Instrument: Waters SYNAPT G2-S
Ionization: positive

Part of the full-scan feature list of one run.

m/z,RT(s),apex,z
123.116,144,5.4e2,-
206.080,145,2.4e3,-
378.147,145,1.3e3,-
120.044,145,1.3e3,-
246.131,145,8.8e2,-
144.138,145,5.4e2,-
154.085,145,5.4e2,-
198.042,146,1.9e3,-
355.048,146,1.5e3,-
237.147,146,1.2e3,-
181.086,146,1.0e3,-
471.087,146,7.6e2,-
235.132,146,7.5e2,-
111.091,146,7.3e2,-
146.081,146,6.0e2,-
800.245,146,5.8e2,-
282.132,147,1.9e3,-
204.068,147,1.4e3,-
186.058,147,1.0e3,-
140.106,147,9.7e2,-
368.164,147,8.8e2,-
300.142,147,8.4e2,-
160.042,147,8.2e2,-
253.154,147,8.0e2,-
190.107,147,7.8e2,-
223.107,147,7.6e2,-
497.118,147,6.7e2,-
364.022,147,6.1e2,-
705.129,147,6.0e2,-
424.195,147,5.9e2,-
364.123,147,5.9e2,-
251.102,147,5.7e2,-
257.030,148,1.0e3,-
154.097,148,7.8e2,-
476.139,148,6.6e2,-
183.068,149,6.3e2,-
257.045,149,5.4e2,-
449.104,150,1.7e3,1
799.736,150,1.5e3,2
355.040,150,9.1e2,-
791.723,150,7.3e2,2
246.169,150,6.9e2,-
275.075,150,6.1e2,-
633.179,151,2.9e3,1
791.223,151,1.7e3,1
720.713,151,1.1e3,2
239.137,152,1.5e3,-
127.061,152,1.0e3,-
178.024,152,8.8e2,-
211.107,152,8.4e2,-
231.140,152,8.2e2,-
712.201,152,7.5e2,2
288.180,152,5.6e2,-
265.153,152,5.4e2,-
209.128,152,5.3e2,-
186.075,153,8.9e2,-
182.083,153,7.0e2,-
299.159,153,6.5e2,-
267.133,153,5.7e2,-
720.721,154,7.7e2,-
641.691,154,6.4e2,-
108.011,154,5.8e2,-
160.053,154,5.4e2,-
197.128,154,5.4e2,-
133.031,154,5.3e2,-
134.096,156,1.5e3,-
230.138,156,1.1e3,-
178.088,156,1.1e3,-
125.070,156,9.8e2,-
162.091,156,7.6e2,-
164.070,156,6.5e2,-
239.138,157,1.3e3,-
513.091,157,7.9e2,-
519.114,157,7.0e2,-
335.125,157,6.1e2,-
671.135,157,5.8e2,-
168.032,158,8.2e2,-
240.159,158,5.2e2,-
152.070,159,2.5e3,1
116.107,159,1.2e3,-
167.075,159,9.3e2,-
220.096,159,5.6e2,-
113.023,160,1.4e3,-
836.231,160,9.3e2,-
158.096,160,5.9e2,-
641.696,160,5.4e2,-
233.128,161,9.3e2,-
156.065,161,5.4e2,-
186.112,162,2.1e3,-
148.112,162,1.3e3,-
146.096,162,8.2e2,-
145.028,162,8.2e2,-
238.144,162,6.7e2,-
237.122,163,2.7e3,-
192.101,163,2.3e3,1
172.039,163,2.3e3,-
162.055,163,1.9e3,1
116.045,163,1.6e3,-
172.096,163,1.2e3,-
255.133,163,1.0e3,-
179.069,163,9.2e2,-
309.143,163,9.2e2,-
227.127,163,6.8e2,-
834.751,163,6.7e2,2
161.107,163,6.1e2,-
240.102,163,5.7e2,-
145.048,163,5.6e2,-
163.112,163,5.4e2,-
167.068,163,5.4e2,-
818.716,163,5.2e2,2
808.250,164,2.5e3,2
729.227,164,1.9e3,2
209.116,164,9.1e2,-
149.095,164,8.5e2,-
191.106,164,8.5e2,-
106.036,164,6.7e2,-
476.141,164,6.1e2,-
755.727,165,6.2e2,2
218.100,165,5.3e2,-
151.094,166,8.9e2,-
178.106,166,6.9e2,-
501.144,166,5.2e2,-
253.152,166,5.2e2,-
177.054,168,1.3e3,-
387.123,168,7.3e2,-
197.090,168,6.9e2,-
184.096,169,1.0e3,-
359.122,169,9.5e2,-
126.021,170,2.7e3,-
326.035,170,5.3e2,-
252.158,171,2.1e3,-
109.064,171,1.5e3,-
181.121,171,6.0e2,-
178.053,171,5.7e2,-
126.066,172,2.3e3,-
177.127,172,1.1e3,-
181.037,172,5.4e2,-
175.071,173,6.3e2,-
108.045,174,5.7e2,-
135.055,176,2.5e3,-
181.060,177,2.3e3,-
106.028,177,6.5e2,-
711.066,178,1.4e3,-
158.060,178,8.1e2,-
177.102,180,2.6e3,-
503.048,180,1.5e3,-
609.054,180,1.2e3,1
179.040,180,1.0e3,-
195.112,180,9.5e2,-
687.204,180,8.9e2,-
144.137,180,5.5e2,-
186.111,181,1.0e3,-
140.106,181,9.6e2,-
836.234,181,8.3e2,1
817.071,181,7.7e2,-
688.189,181,5.2e2,-
607.057,182,2.8e3,-
126.054,182,2.0e3,-
216.122,182,1.6e3,-
177.043,182,1.0e3,-
339.047,182,8.7e2,-
287.043,182,5.8e2,-
400.268,182,5.8e2,-
740.564,182,5.8e2,-
662.057,182,5.5e2,-
552.057,183,2.1e3,-
472.553,183,1.6e3,-
821.066,183,1.2e3,-
473.551,183,1.2e3,-
146.117,183,1.0e3,-
395.046,183,9.6e2,-
285.046,183,8.5e2,-
130.061,183,8.2e2,-
418.551,183,6.0e2,-
203.052,183,6.0e2,-
311.546,183,5.2e2,-
713.063,184,2.1e3,1
391.052,184,2.0e3,1
336.051,184,1.9e3,-
498.055,184,8.8e2,-
474.549,184,8.3e2,1
122.060,184,8.0e2,-
716.058,184,7.6e2,-
283.048,184,6.9e2,-
337.050,184,5.7e2,-
792.567,184,5.7e2,-
554.054,185,1.7e3,1
608.055,185,1.5e3,-
471.553,185,1.2e3,-
550.060,185,7.9e2,-
312.545,185,7.4e2,-
660.061,185,7.2e2,-
419.550,185,6.7e2,-
710.073,185,6.3e2,-
605.060,186,2.4e3,-
553.055,186,1.7e3,-
342.042,186,1.3e3,-
551.058,186,1.3e3,-
712.064,186,1.2e3,-
450.045,186,1.1e3,-
819.071,186,1.1e3,-
717.058,186,7.1e2,-
709.068,186,6.2e2,-
606.058,187,1.9e3,-
393.049,187,1.9e3,-
711.067,187,1.6e3,-
715.060,187,1.5e3,-
442.057,187,1.5e3,1
604.061,187,1.4e3,-
495.060,187,9.8e2,-
470.556,187,8.9e2,-
389.055,187,8.8e2,-
603.062,187,8.5e2,-
658.062,187,5.8e2,-
820.404,187,5.8e2,-
526.555,187,5.6e2,-
795.562,187,5.5e2,-
127.039,187,5.2e2,-
823.062,188,8.3e2,-
525.555,188,6.1e2,-
417.553,188,5.4e2,-
611.049,188,5.3e2,-
182.048,190,8.9e2,-
398.252,191,9.3e2,-
203.109,191,6.0e2,-
192.064,191,5.7e2,-
196.097,192,1.1e3,-
326.195,192,1.0e3,1
182.117,192,1.0e3,-
100.075,192,7.6e2,-
218.102,192,7.6e2,-
178.053,192,6.7e2,-
114.054,192,6.2e2,-
146.060,193,2.5e3,1
147.044,193,2.3e3,-
179.070,193,1.5e3,-
137.059,193,1.2e3,-
152.107,193,1.2e3,-
205.097,193,1.0e3,-
119.049,193,9.6e2,-
269.093,193,9.4e2,-
149.096,193,9.1e2,-
130.050,193,8.4e2,-
254.101,193,6.5e2,-
294.180,193,6.4e2,-
164.037,193,6.3e2,-
169.133,193,6.2e2,-
141.066,193,6.1e2,-
310.210,193,6.0e2,-
181.085,194,2.8e3,1
297.143,194,2.5e3,-
172.096,194,1.8e3,-
135.080,194,1.5e3,-
135.091,194,9.7e2,-
416.262,194,9.6e2,-
239.138,194,9.6e2,-
255.133,194,9.3e2,-
126.091,194,9.0e2,-
164.070,194,8.0e2,-
165.090,194,5.4e2,-
459.473,196,1.5e3,-
167.117,196,1.2e3,-
238.150,196,7.3e2,-
258.114,196,7.0e2,-
305.302,199,1.4e3,-
272.092,199,9.6e2,-
268.299,200,1.5e3,-
550.626,200,1.5e3,-
307.043,200,1.2e3,-
279.093,200,8.8e2,-
291.070,200,7.2e2,-
439.192,200,6.8e2,-
135.030,200,6.7e2,-
191.081,200,5.9e2,-
489.102,200,5.7e2,-
194.117,200,5.6e2,-
221.128,200,5.2e2,-
310.164,201,2.8e3,1
174.148,201,2.4e3,-
299.159,201,2.1e3,1
273.047,201,1.5e3,-
207.112,201,1.5e3,-
261.093,201,1.4e3,-
125.107,201,1.0e3,-
174.090,201,9.9e2,-
455.165,201,9.8e2,-
225.122,201,9.5e2,-
615.401,201,9.0e2,-
313.061,201,8.0e2,-
321.142,201,7.0e2,-
187.107,201,6.6e2,-
124.039,201,6.5e2,-
291.068,201,6.5e2,-
471.067,201,5.9e2,-
158.128,201,5.8e2,-
226.179,201,5.4e2,-
340.173,201,5.4e2,-
486.501,202,2.6e3,-
515.535,202,1.9e3,1
290.149,202,1.6e3,-
281.168,202,1.5e3,-
265.154,202,1.0e3,-
297.087,202,1.0e3,-
427.170,202,8.8e2,-
240.122,202,8.5e2,-
302.194,202,7.8e2,-
225.159,202,7.4e2,-
283.165,202,6.6e2,-
292.164,202,6.2e2,-
434.115,202,6.0e2,-
253.154,202,5.9e2,-
314.195,202,5.6e2,-
311.146,202,5.5e2,-
400.267,202,5.5e2,-
230.248,202,5.4e2,-
206.044,203,9.8e2,-
267.118,203,8.5e2,-
182.081,203,8.0e2,-
174.102,203,6.2e2,-
326.378,203,5.7e2,-
423.196,203,5.5e2,-
242.138,203,5.3e2,-
285.121,204,1.5e3,-
233.127,204,1.3e3,1
550.624,204,1.3e3,-
193.098,204,1.3e3,-
423.160,204,1.2e3,-
175.148,204,1.1e3,-
208.097,204,1.0e3,-
301.115,204,8.6e2,-
373.239,204,8.0e2,-
388.392,204,7.9e2,-
176.106,204,7.8e2,-
265.116,204,7.5e2,-
193.133,204,7.5e2,-
121.101,204,6.8e2,-
350.122,204,6.6e2,-
407.186,204,6.5e2,-
222.110,204,6.0e2,-
143.118,204,5.8e2,-
396.237,204,5.7e2,-
309.130,204,5.5e2,-
192.101,205,2.8e3,-
148.112,205,2.8e3,-
219.112,205,2.7e3,-
182.067,205,2.6e3,-
134.096,205,2.1e3,-
433.111,205,2.1e3,-
179.117,205,1.7e3,-
181.097,205,1.3e3,-
283.110,205,1.3e3,-
224.089,205,1.2e3,-
261.123,205,1.2e3,-
324.154,205,1.1e3,-
274.107,205,1.1e3,-
146.096,205,9.5e2,-
306.130,205,9.3e2,-
167.081,205,9.0e2,-
368.169,205,8.5e2,-
238.105,205,8.4e2,-
292.131,205,8.3e2,-
133.101,205,8.2e2,-
138.050,205,8.2e2,-
322.104,205,8.2e2,-
163.123,205,7.9e2,-
282.130,205,7.8e2,-
409.181,205,7.8e2,-
310.178,205,7.3e2,-
267.143,205,6.8e2,-
326.144,205,6.8e2,-
158.096,205,6.7e2,-
233.129,205,6.5e2,-
173.080,205,6.4e2,-
122.059,205,6.2e2,-
190.046,205,6.1e2,-
218.091,205,6.0e2,-
130.122,205,5.7e2,-
148.075,205,5.7e2,-
121.064,205,5.5e2,-
173.132,205,5.4e2,-
191.117,206,2.1e3,-
379.135,206,1.4e3,-
246.169,206,1.4e3,-
195.112,206,1.3e3,-
158.026,206,1.2e3,-
411.197,206,1.2e3,-
555.307,206,1.2e3,-
487.504,206,1.1e3,-
363.161,206,1.0e3,-
209.128,206,9.9e2,-
162.091,206,8.6e2,-
268.165,206,7.8e2,-
259.096,206,7.5e2,-
202.106,206,7.1e2,-
297.165,206,6.8e2,-
330.226,206,6.8e2,-
290.990,206,6.6e2,-
305.149,206,5.9e2,-
149.097,206,5.9e2,-
220.096,206,5.9e2,-
